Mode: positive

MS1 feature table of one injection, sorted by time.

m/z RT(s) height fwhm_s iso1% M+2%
111.518 957 1.2e1 5 - -
190.961 957 7.1e0 11 - -
171.147 958 2.0e1 12 - -
410.338 958 1.2e1 9 - -
357.273 958 1.1e1 8 - -
124.085 958 9.1e0 14 - -
440.348 959 2.5e1 9 - -
396.324 959 1.5e1 7 - -
141.957 959 1.3e1 10 - -
223.980 959 1.2e1 18 - -
279.157 959 1.0e1 4 - -
445.322 959 9.1e0 10 - -
282.277 960 2.5e1 14 - -
149.025 960 1.6e1 19 - -
135.968 960 1.1e1 12 - -
236.171 960 1.1e1 9 - -
371.302 960 1.0e1 8 - -
103.959 961 1.8e1 15 - -
385.335 961 1.6e1 7 - -
283.265 961 1.1e1 13 - -
100.073 961 9.1e0 6 - -
146.982 961 8.9e0 10 - -
105.954 961 7.1e0 11 - -
112.017 962 2.5e1 8 - -
352.307 962 1.5e1 7 - -
186.982 962 8.1e0 10 - -
554.448 962 6.1e0 10 - -
527.417 963 1.0e1 12 - -
377.319 963 9.1e0 9 - -
364.336 963 4.1e0 7 - -
538.156 964 1.5e1 12 - -
401.278 965 9.1e0 9 - -
136.021 966 1.9e1 31 - -
614.476 966 1.7e1 11 - -
394.353 966 9.1e0 7 - -
149.022 967 2.3e1 10 - -
424.351 968 1.2e1 7 - -
498.401 968 9.1e0 11 - -
358.268 968 6.1e0 8 - -
392.281 969 1.1e1 13 - -
